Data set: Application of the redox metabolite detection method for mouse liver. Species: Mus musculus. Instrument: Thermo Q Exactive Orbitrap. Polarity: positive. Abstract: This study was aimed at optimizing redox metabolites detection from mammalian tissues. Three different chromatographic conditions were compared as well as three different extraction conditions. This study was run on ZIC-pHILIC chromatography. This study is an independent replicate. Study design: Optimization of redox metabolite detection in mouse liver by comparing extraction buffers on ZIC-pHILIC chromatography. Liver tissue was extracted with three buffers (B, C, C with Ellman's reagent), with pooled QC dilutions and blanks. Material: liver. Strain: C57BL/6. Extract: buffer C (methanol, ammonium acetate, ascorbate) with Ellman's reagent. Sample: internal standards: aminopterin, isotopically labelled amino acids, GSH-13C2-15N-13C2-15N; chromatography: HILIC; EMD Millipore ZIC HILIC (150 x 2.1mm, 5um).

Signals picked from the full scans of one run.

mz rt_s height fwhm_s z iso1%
146.165 1024 4.2e5 33 - -
74.097 1026 4.6e6 9 - -
74.096 1032 4.4e6 12 - -
128.954 1041 5.9e5 26 - -
74.096 1042 5.0e6 23 1 5
74.097 1059 3.5e6 14 - -
74.096 1077 4.7e6 21 - -
74.096 1094 4.7e6 24 - -
128.954 1100 6.9e5 15 - -
74.096 1119 4.5e6 8 - -
113.107 1121 4.9e5 11 - -
74.096 1127 5.0e6 17 - -
113.107 1128 4.4e5 26 - -
74.097 1150 3.9e6 8 - -
113.107 1151 4.4e5 9 - -
74.096 1153 4.4e6 48 - -
128.954 1162 5.3e6 15 - -
380.874 1181 7.2e5 41 1 6
446.846 1181 6.8e5 39 - -
552.811 1181 4.8e5 38 1 11
486.839 1181 4.3e5 41 - -
168.946 1183 9.1e5 30 - -
128.953 1186 9.0e6 36 1 1
234.918 1186 2.0e6 44 1 3
274.910 1186 1.7e6 44 1 3
340.882 1186 9.6e5 44 1 4
118.086 1187 7.0e5 6 - -
74.096 1192 3.2e6 12 - -
113.107 1195 4.3e5 18 - -
144.927 1199 1.4e6 8 - -
290.884 1202 5.2e5 11 - -
250.891 1204 5.1e5 11 - -
144.927 1205 2.1e6 11 1 1
266.865 1207 4.4e5 11 - -
282.839 1211 4.3e5 14 - -
160.901 1213 2.3e6 29 1 1
113.107 1214 4.6e5 8 - -
74.096 1217 3.5e6 53 - -
176.875 1234 5.3e6 36 1 1
314.787 1234 6.9e5 38 - -
94.930 1236 1.3e6 38 - -
113.107 1245 4.4e5 9 - -
160.901 1257 1.3e6 18 - -
